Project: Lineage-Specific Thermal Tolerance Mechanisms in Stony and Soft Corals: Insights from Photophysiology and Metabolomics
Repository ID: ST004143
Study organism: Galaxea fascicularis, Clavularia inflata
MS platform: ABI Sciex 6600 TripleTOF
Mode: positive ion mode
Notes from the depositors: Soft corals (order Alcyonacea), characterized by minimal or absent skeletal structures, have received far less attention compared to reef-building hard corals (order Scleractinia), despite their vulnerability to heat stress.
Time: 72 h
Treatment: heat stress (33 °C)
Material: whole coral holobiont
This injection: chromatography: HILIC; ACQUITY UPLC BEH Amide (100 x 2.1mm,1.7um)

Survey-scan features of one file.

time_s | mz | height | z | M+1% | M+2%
34 | 203.107 | 2.5e7 | - | - | -
34 | 641.420 | 2.5e7 | 1 | 51 | -
34 | 173.132 | 2.4e7 | 1 | 15 | -
34 | 223.148 | 2.2e7 | - | - | -
34 | 91.054 | 2.1e7 | - | - | -
34 | 191.107 | 1.9e7 | - | - | -
34 | 175.075 | 1.9e7 | - | - | -
34 | 167.086 | 1.8e7 | - | - | -
34 | 165.070 | 1.8e7 | - | - | -
34 | 133.101 | 1.7e7 | - | - | -
34 | 109.101 | 1.7e7 | - | - | -
34 | 223.112 | 1.6e7 | - | - | -
34 | 107.086 | 1.5e7 | - | - | -
34 | 131.086 | 1.5e7 | - | - | -
34 | 118.065 | 1.4e7 | - | - | -
34 | 237.127 | 1.3e7 | - | - | -
34 | 253.159 | 1.3e7 | - | - | -
34 | 187.148 | 1.3e7 | - | - | -
34 | 187.075 | 1.3e7 | - | - | -
34 | 143.086 | 1.3e7 | - | - | -
35 | 533.255 | 8.3e8 | 1 | 38 | 7
35 | 397.199 | 7.4e7 | 1 | 24 | -
35 | 469.306 | 7.0e7 | - | - | -
35 | 567.261 | 6.9e7 | 1 | 32 | -
35 | 159.117 | 5.4e7 | 1 | 13 | -
35 | 195.117 | 4.0e7 | 1 | 12 | -
35 | 157.101 | 3.8e7 | 1 | 13 | -
35 | 413.173 | 3.1e7 | 1 | 24 | -
35 | 518.493 | 3.0e7 | - | - | -
35 | 337.177 | 2.9e7 | 1 | 18 | -
35 | 189.091 | 2.9e7 | - | - | -
35 | 282.279 | 2.7e7 | - | - | -
35 | 406.259 | 2.3e7 | 1 | 41 | -
35 | 197.132 | 2.2e7 | - | - | -
35 | 788.494 | 2.2e7 | - | - | -
35 | 392.243 | 2.2e7 | - | - | -
35 | 261.164 | 2.1e7 | - | - | -
35 | 287.201 | 1.9e7 | - | - | -
35 | 117.070 | 1.8e7 | - | - | -
35 | 199.148 | 1.8e7 | - | - | -
35 | 161.133 | 1.6e7 | - | - | -
35 | 187.112 | 1.3e7 | - | - | -
35 | 419.254 | 5.1e7 | 1 | 27 | -
35 | 496.306 | 3.6e7 | - | - | -
35 | 391.336 | 2.6e7 | - | - | -
35 | 675.425 | 1.6e7 | 1 | 58 | -
35 | 433.270 | 1.4e7 | - | - | -
36 | 615.405 | 1.3e8 | 1 | 48 | 24
36 | 581.399 | 8.1e7 | - | - | -
36 | 599.406 | 5.1e7 | 1 | 43 | -
36 | 443.352 | 4.1e7 | - | - | -
36 | 598.427 | 3.0e7 | - | - | -
36 | 563.389 | 2.9e7 | 1 | 52 | -
36 | 598.399 | 2.8e7 | - | - | -
36 | 410.348 | 2.7e7 | - | - | -
36 | 285.221 | 2.7e7 | 1 | 22 | -
36 | 555.384 | 1.9e7 | 1 | 42 | -
36 | 181.122 | 1.9e7 | - | - | -
36 | 287.237 | 1.8e7 | 1 | 23 | -
36 | 630.415 | 1.7e7 | - | - | -
36 | 613.425 | 1.6e7 | 1 | 61 | -
36 | 263.179 | 1.4e7 | - | - | -
36 | 163.112 | 1.3e7 | - | - | -
37 | 415.212 | 2.6e8 | - | - | -
37 | 425.341 | 1.5e8 | 1 | 31 | -
37 | 451.342 | 1.1e8 | - | - | -
37 | 549.250 | 8.1e7 | 1 | 38 | -
37 | 119.086 | 6.1e7 | - | - | -
37 | 572.504 | 3.6e7 | - | - | -
37 | 597.393 | 3.3e7 | - | - | -
37 | 646.375 | 2.4e7 | - | - | -
37 | 303.232 | 2.0e7 | 1 | 18 | -
37 | 601.424 | 1.6e7 | - | - | -
37 | 432.238 | 1.5e7 | - | - | -
37 | 135.081 | 1.5e7 | - | - | -
37 | 579.383 | 1.3e7 | - | - | -
37 | 387.180 | 2.3e8 | - | - | -
37 | 457.331 | 1.9e8 | 1 | 29 | -
37 | 423.310 | 1.3e8 | 1 | 27 | -
37 | 439.321 | 9.7e7 | 1 | 32 | -
37 | 105.070 | 7.2e7 | - | - | -
37 | 454.373 | 3.6e7 | - | - | -
37 | 359.233 | 3.2e7 | - | - | -
37 | 629.347 | 2.7e7 | 1 | 51 | 18
37 | 480.405 | 2.4e7 | - | - | -
37 | 474.358 | 2.0e7 | - | - | -
37 | 121.065 | 1.8e7 | - | - | -
37 | 569.326 | 1.8e7 | 1 | 41 | -
37 | 466.389 | 1.5e7 | - | - | -
37 | 421.310 | 1.3e7 | - | - | -
38 | 498.416 | 1.4e8 | 1 | 31 | -
38 | 478.280 | 1.2e8 | 1 | 31 | -
38 | 364.263 | 1.1e8 | 1 | 30 | -
38 | 478.389 | 9.7e7 | 1 | 34 | -
38 | 470.384 | 7.7e7 | 1 | 31 | -
38 | 484.400 | 5.8e7 | 1 | 34 | -
38 | 514.411 | 4.8e7 | - | - | -
38 | 389.320 | 4.1e7 | - | - | -
38 | 492.369 | 3.6e7 | 1 | 27 | -
38 | 452.374 | 2.6e7 | - | - | -
38 | 460.378 | 2.5e7 | - | - | -
38 | 442.368 | 2.1e7 | - | - | -
38 | 395.280 | 2.0e7 | - | - | -
38 | 470.418 | 1.9e7 | - | - | -
38 | 455.316 | 1.6e7 | - | - | -
38 | 473.326 | 1.5e7 | 1 | 25 | -
39 | 441.336 | 6.7e8 | 1 | 33 | 6
39 | 165.091 | 5.8e8 | 1 | 11 | -
39 | 349.274 | 5.6e8 | 1 | 23 | -
39 | 459.347 | 1.9e8 | 1 | 35 | 7
39 | 362.269 | 9.7e7 | 1 | 23 | -
39 | 217.122 | 7.8e7 | 1 | 15 | -
39 | 440.352 | 6.8e7 | 1 | 33 | -
39 | 458.363 | 6.5e7 | - | - | -
39 | 420.274 | 5.5e7 | 1 | 26 | -
39 | 321.242 | 5.0e7 | - | - | -
39 | 423.326 | 4.9e7 | 1 | 23 | -
39 | 475.342 | 3.7e7 | 1 | 23 | -
39 | 382.274 | 3.2e7 | - | - | -
39 | 542.426 | 3.1e7 | - | - | -
39 | 232.170 | 2.3e7 | 1 | 20 | -
39 | 205.122 | 2.2e7 | - | - | -
39 | 137.096 | 1.9e7 | - | - | -
39 | 375.290 | 1.7e7 | - | - | -
39 | 586.453 | 1.6e7 | - | - | -
39 | 438.358 | 1.6e7 | - | - | -
39 | 206.154 | 1.5e7 | - | - | -
39 | 377.305 | 4.7e8 | 1 | 26 | 4
39 | 494.384 | 3.5e8 | 1 | 32 | -
39 | 383.279 | 1.5e8 | 1 | 23 | -
39 | 367.284 | 1.2e8 | 1 | 23 | -
39 | 407.292 | 1.1e8 | 1 | 19 | 5
39 | 333.242 | 1.1e8 | 1 | 23 | -
39 | 381.300 | 8.1e7 | 1 | 27 | -
39 | 436.269 | 7.3e7 | - | - | -
39 | 395.316 | 7.0e7 | 1 | 24 | -
39 | 476.374 | 6.9e7 | 1 | 34 | 11
39 | 331.227 | 5.7e7 | 1 | 24 | -
39 | 411.311 | 5.7e7 | - | - | -
39 | 246.097 | 5.5e7 | 1 | 14 | -
39 | 335.258 | 4.1e7 | - | - | -
39 | 359.258 | 3.1e7 | - | - | -
39 | 565.245 | 3.0e7 | 1 | 42 | -
39 | 98.984 | 3.0e7 | - | - | -
39 | 347.258 | 3.0e7 | - | - | -
39 | 331.263 | 2.5e7 | - | - | -
39 | 379.261 | 2.3e7 | - | - | -
39 | 155.010 | 1.8e7 | - | - | -
39 | 510.379 | 1.8e7 | - | - | -
39 | 393.277 | 1.8e7 | - | - | -
39 | 538.374 | 1.8e7 | - | - | -
39 | 359.294 | 1.6e7 | - | - | -
39 | 257.190 | 1.4e7 | - | - | -
39 | 337.274 | 1.4e7 | - | - | -
39 | 611.467 | 1.4e7 | 1 | 44 | -
39 | 634.455 | 1.4e7 | - | - | -
39 | 168.066 | 1.4e7 | - | - | -
40 | 607.436 | 6.7e7 | 1 | 43 | -
40 | 609.452 | 4.2e7 | - | - | -
40 | 250.180 | 1.4e7 | - | - | -
41 | 572.504 | 2.8e7 | 1 | 39 | -
41 | 734.557 | 1.9e7 | 1 | 54 | -
41 | 720.541 | 1.3e7 | 1 | 45 | -
42 | 272.201 | 2.9e7 | 1 | 18 | -
43 | 224.164 | 1.4e7 | - | - | -
44 | 330.337 | 4.7e7 | 1 | 21 | -
45 | 110.071 | 1.3e7 | - | - | -
47 | 302.305 | 3.3e7 | 1 | 18 | -
47 | 83.060 | 2.4e7 | - | - | -
47 | 372.384 | 1.5e8 | 1 | 26 | 3
48 | 358.368 | 8.4e7 | 1 | 24 | 3
48 | 812.531 | 3.1e7 | 1 | 49 | -
48 | 633.452 | 3.0e7 | 1 | 44 | -
48 | 635.467 | 2.6e7 | 1 | 43 | -
48 | 814.545 | 2.3e7 | 1 | 51 | 16
49 | 436.269 | 5.0e7 | 1 | 24 | 4
49 | 344.352 | 9.5e7 | 1 | 23 | 3
49 | 607.436 | 9.0e7 | 1 | 42 | -
49 | 333.242 | 7.7e7 | 1 | 23 | -
49 | 786.515 | 7.5e7 | 1 | 51 | -
49 | 609.451 | 5.3e7 | 1 | 41 | -
49 | 788.529 | 4.2e7 | 1 | 45 | -
49 | 335.258 | 2.7e7 | 1 | 21 | -
49 | 611.467 | 1.6e7 | 1 | 41 | -
51 | 305.211 | 1.4e7 | - | - | -
51 | 411.311 | 1.1e8 | 1 | 26 | -
51 | 318.300 | 3.5e7 | 1 | 20 | -
52 | 377.305 | 1.4e8 | 1 | 27 | 3
52 | 395.316 | 8.5e7 | 1 | 26 | 4
52 | 359.295 | 1.5e7 | 1 | 25 | -
54 | 383.279 | 2.0e8 | 1 | 24 | 3
54 | 295.238 | 3.9e7 | 1 | 22 | -
54 | 277.180 | 1.9e7 | 1 | 19 | -
55 | 381.300 | 5.5e7 | 1 | 27 | 6
55 | 349.274 | 2.3e8 | 1 | 24 | 3
56 | 367.284 | 1.6e8 | 1 | 24 | 4
56 | 331.263 | 2.2e7 | 1 | 23 | -
57 | 365.269 | 1.9e7 | 1 | 26 | -
59 | 165.091 | 2.5e7 | 1 | 12 | -
59 | 246.097 | 5.3e7 | 1 | 10 | -
59 | 355.248 | 1.6e7 | 1 | 20 | -
60 | 321.242 | 1.9e7 | 1 | 22 | -
62 | 339.253 | 1.9e7 | 1 | 21 | -
63 | 438.358 | 1.4e7 | 1 | 30 | -
65 | 124.087 | 1.4e7 | - | - | -
68 | 330.337 | 6.7e7 | 1 | 22 | 3
68 | 98.984 | 1.9e7 | - | - | -
69 | 407.292 | 1.1e8 | 1 | 24 | 4
69 | 424.319 | 2.0e7 | 1 | 24 | 5
70 | 379.261 | 2.2e7 | 1 | 19 | 5
70 | 393.276 | 2.0e7 | 1 | 23 | -
72 | 302.305 | 6.4e7 | 1 | 20 | 2
74 | 872.603 | 1.3e8 | - | - | -
74 | 99.055 | 1.6e7 | - | - | -
76 | 274.274 | 6.7e8 | 1 | 18 | 2
77 | 565.244 | 1.3e7 | 1 | 39 | 9
78 | 318.300 | 1.3e8 | 1 | 21 | 2
78 | 362.326 | 2.1e7 | 1 | 23 | -
78 | 386.399 | 1.8e7 | 1 | 26 | -
79 | 372.383 | 3.3e8 | 1 | 25 | 3
79 | 204.087 | 7.3e7 | 1 | 9 | 1
79 | 186.076 | 2.1e7 | - | - | -
80 | 138.055 | 2.6e7 | 1 | 9 | -
80 | 548.416 | 1.8e7 | 1 | 35 | 8
80 | 84.044 | 1.8e7 | 1 | 5 | -
80 | 126.055 | 1.7e7 | 1 | 9 | -
80 | 358.368 | 1.8e8 | 1 | 23 | 3
81 | 570.398 | 1.4e7 | 1 | 35 | 9
82 | 344.352 | 2.6e8 | 1 | 22 | 3
82 | 873.606 | 7.4e7 | 1 | 35 | -
82 | 246.243 | 3.3e7 | 1 | 15 | -
84 | 97.076 | 1.3e7 | - | - | -
85 | 99.055 | 1.5e7 | - | - | -
86 | 572.504 | 1.8e7 | 1 | 41 | 10
86 | 734.556 | 1.7e7 | 1 | 48 | 14
88 | 395.315 | 1.4e7 | 1 | 22 | -
88 | 377.305 | 1.3e7 | 1 | 25 | -
89 | 798.628 | 2.9e7 | 1 | 21 | -
90 | 99.055 | 1.7e7 | - | - | -
90 | 782.606 | 5.3e7 | 1 | 52 | -
90 | 806.569 | 3.7e7 | 1 | 53 | -
90 | 808.582 | 2.4e7 | 1 | 49 | -
92 | 218.211 | 2.8e7 | 1 | 15 | -
93 | 99.055 | 1.4e7 | - | - | -
96 | 99.055 | 1.6e7 | - | - | -
101 | 349.274 | 1.3e7 | 1 | 25 | -
102 | 367.284 | 2.3e7 | 1 | 25 | 4
103 | 546.400 | 2.3e7 | 1 | 34 | -
106 | 782.568 | 5.8e7 | - | - | -
108 | 99.055 | 1.6e7 | - | - | -
109 | 800.603 | 6.0e8 | 1 | 53 | 15
109 | 783.572 | 3.1e7 | - | - | -
109 | 88.956 | 2.7e7 | - | - | -
109 | 89.068 | 1.4e7 | - | - | -
113 | 784.581 | 3.7e7 | 1 | 56 | -
113 | 239.179 | 1.4e7 | 1 | 18 | -
113 | 349.237 | 1.1e8 | 1 | 23 | -
113 | 170.081 | 5.9e7 | 1 | 9 | -
113 | 257.190 | 3.7e7 | 1 | 20 | -
113 | 528.317 | 2.8e7 | 1 | 30 | -
113 | 533.272 | 1.8e7 | 1 | 30 | -
113 | 742.574 | 1.3e7 | - | - | -
113 | 744.589 | 1.3e7 | 1 | 50 | -
114 | 758.569 | 1.6e8 | - | - | -
114 | 188.092 | 9.7e7 | 1 | 9 | -
114 | 351.253 | 6.7e7 | 1 | 22 | 1
114 | 259.206 | 1.6e7 | 1 | 23 | -
115 | 118.123 | 1.4e8 | 1 | 10 | -
115 | 766.619 | 1.8e7 | 1 | 53 | -
116 | 759.572 | 6.9e7 | - | - | -
116 | 756.553 | 1.9e7 | - | - | -
116 | 385.164 | 1.6e7 | 1 | 14 | -
117 | 100.112 | 2.3e7 | 1 | 8 | -
117 | 598.429 | 1.5e7 | 1 | 36 | 8
117 | 957.655 | 1.4e7 | 1 | 49 | 18
117 | 576.447 | 1.8e7 | 1 | 36 | 9
119 | 198.079 | 1.4e9 | 1 | 6 | 4
119 | 118.123 | 2.6e8 | 1 | 7 | -
119 | 315.195 | 1.3e8 | 1 | 12 | 4
119 | 220.061 | 4.8e7 | 1 | 8 | 4
119 | 614.206 | 2.0e7 | 1 | 25 | 14
119 | 236.035 | 1.8e7 | - | - | -
119 | 955.640 | 1.7e7 | 1 | 60 | -
119 | 417.134 | 1.6e7 | 1 | 15 | 8
121 | 204.087 | 1.6e8 | 1 | 9 | 1
121 | 138.055 | 5.9e7 | 1 | 8 | -
121 | 548.416 | 5.0e7 | 1 | 35 | 7
121 | 186.076 | 4.9e7 | 1 | 8 | -
121 | 126.055 | 3.7e7 | 1 | 7 | -
121 | 84.044 | 3.6e7 | 1 | 5 | -
121 | 154.053 | 1.6e7 | - | - | -
121 | 144.066 | 1.5e7 | 1 | 8 | -
121 | 83.060 | 1.4e7 | - | - | -
122 | 570.398 | 4.9e7 | 1 | 38 | 7
122 | 732.553 | 1.5e7 | 1 | 42 | -
126 | 136.087 | 2.0e7 | 1 | 10 | -
127 | 361.245 | 7.8e7 | 1 | 20 | -
127 | 828.611 | 2.1e7 | 1 | 52 | 15
130 | 83.060 | 1.6e7 | - | - | -
130 | 224.164 | 1.3e7 | 1 | 13 | -
130 | 704.582 | 3.9e7 | 1 | 48 | -
131 | 692.582 | 2.0e7 | 1 | 42 | -
131 | 706.597 | 1.4e7 | - | - | -
132 | 702.567 | 2.1e7 | 1 | 47 | -
132 | 716.583 | 1.3e7 | 1 | 47 | -
134 | 694.598 | 1.8e7 | - | - | -
134 | 680.582 | 2.9e7 | 1 | 45 | -
134 | 678.566 | 2.8e7 | 1 | 47 | -
134 | 664.552 | 2.1e7 | 1 | 47 | -
135 | 726.567 | 1.5e7 | 1 | 46 | -
136 | 666.567 | 4.0e7 | - | - | -
136 | 83.060 | 1.3e7 | - | - | -
137 | 636.521 | 1.4e7 | 1 | 46 | -
138 | 878.568 | 3.9e7 | 1 | 65 | 22
138 | 650.536 | 2.5e7 | 1 | 47 | -
138 | 698.535 | 1.5e7 | 1 | 51 | -
139 | 872.603 | 6.8e8 | 1 | 60 | 20
139 | 96.956 | 3.1e7 | - | - | -
139 | 910.712 | 2.1e7 | 1 | 56 | 21
139 | 97.068 | 1.8e7 | - | - | -
140 | 846.585 | 2.4e7 | 1 | 58 | 26
140 | 834.601 | 2.1e7 | 1 | 51 | -
140 | 792.589 | 1.3e7 | 1 | 45 | -
141 | 796.621 | 8.6e8 | 1 | 51 | 15
141 | 794.605 | 6.7e7 | 1 | 51 | -
141 | 88.514 | 3.9e7 | - | - | -
141 | 818.603 | 3.2e7 | 1 | 50 | 22
141 | 88.625 | 1.9e7 | - | - | -
142 | 782.606 | 2.0e8 | 1 | 49 | 10
142 | 184.073 | 6.4e7 | 1 | 6 | -
142 | 810.598 | 6.2e7 | 1 | 55 | -
142 | 806.568 | 6.0e7 | 1 | 55 | -
142 | 808.580 | 4.0e7 | 1 | 49 | -
142 | 88.956 | 3.2e7 | - | - | -
142 | 828.637 | 1.5e7 | - | - | -
142 | 820.571 | 3.4e7 | 1 | 60 | -
142 | 824.603 | 2.0e7 | 1 | 45 | -
142 | 752.557 | 1.8e7 | 1 | 54 | -
143 | 768.589 | 3.0e8 | 1 | 48 | 16
143 | 782.568 | 8.8e7 | 1 | 50 | -
143 | 89.068 | 4.6e7 | - | - | -
143 | 766.574 | 2.9e7 | 1 | 52 | -
143 | 822.585 | 1.8e7 | 1 | 45 | -
144 | 800.603 | 2.1e9 | 1 | 54 | 16
144 | 88.956 | 9.1e7 | - | - | -
144 | 742.574 | 2.5e7 | 1 | 43 | -
144 | 780.552 | 1.8e7 | 1 | 46 | -
145 | 786.600 | 1.6e8 | 1 | 46 | 28
145 | 784.581 | 6.7e7 | 1 | 48 | -
145 | 772.575 | 4.3e7 | 1 | 47 | -
145 | 774.591 | 3.3e7 | 1 | 49 | -
145 | 776.605 | 2.1e7 | 1 | 56 | 15
145 | 286.310 | 1.3e7 | - | - | -
146 | 744.588 | 2.3e7 | 1 | 47 | -
146 | 758.569 | 3.6e8 | 1 | 47 | -
146 | 760.584 | 3.0e8 | 1 | 44 | 12
146 | 756.553 | 4.0e7 | 1 | 44 | -
146 | 84.286 | 1.6e7 | - | - | -
146 | 302.305 | 1.4e7 | 1 | 19 | -
147 | 832.593 | 1.8e7 | 1 | 52 | -
147 | 746.567 | 1.5e7 | 1 | 44 | 46
148 | 732.554 | 3.3e7 | 1 | 43 | -
148 | 258.279 | 1.4e7 | - | - | -
148 | 812.616 | 5.7e7 | 1 | 50 | 14
148 | 732.613 | 3.4e7 | 1 | 49 | -
149 | 274.274 | 1.8e8 | 1 | 16 | -
149 | 842.589 | 3.4e7 | 1 | 50 | -
149 | 734.568 | 2.8e7 | 1 | 39 | -
149 | 758.630 | 1.4e7 | 1 | 60 | -
150 | 704.582 | 1.1e8 | 1 | 49 | -
150 | 730.598 | 3.3e7 | 1 | 50 | -
150 | 706.537 | 1.4e7 | 1 | 43 | -
150 | 252.109 | 1.3e7 | 1 | 12 | -
150 | 776.581 | 3.2e7 | 1 | 53 | -
150 | 728.582 | 1.7e7 | 1 | 47 | -
151 | 692.582 | 6.2e7 | 1 | 45 | -
151 | 828.612 | 5.5e7 | 1 | 48 | 13
151 | 716.582 | 3.3e7 | 1 | 50 | -
151 | 286.310 | 2.2e7 | 1 | 19 | -
151 | 718.598 | 1.9e7 | 1 | 48 | -
151 | 268.300 | 1.4e7 | - | - | -
151 | 752.584 | 1.3e7 | 1 | 48 | -
152 | 230.248 | 6.2e7 | 1 | 15 | -
152 | 702.567 | 5.9e7 | 1 | 51 | -
152 | 694.597 | 5.4e7 | 1 | 46 | -
152 | 700.550 | 1.9e7 | 1 | 48 | -
152 | 814.594 | 1.4e7 | 1 | 46 | 93
152 | 690.566 | 2.4e7 | 1 | 50 | -
152 | 714.566 | 1.8e7 | 1 | 52 | -
152 | 826.595 | 1.8e7 | 1 | 49 | -
153 | 678.566 | 8.3e7 | 1 | 46 | -
153 | 664.552 | 5.7e7 | 1 | 45 | -
153 | 710.629 | 3.1e7 | 1 | 43 | 13
154 | 666.567 | 1.1e8 | 1 | 44 | -
154 | 680.582 | 8.2e7 | 1 | 44 | -
154 | 696.613 | 6.3e7 | 1 | 43 | 10
154 | 676.551 | 2.8e7 | 1 | 47 | -
154 | 708.613 | 2.4e7 | 1 | 49 | -
154 | 668.582 | 2.0e8 | 1 | 43 | 10
154 | 682.598 | 1.9e8 | 1 | 46 | 11
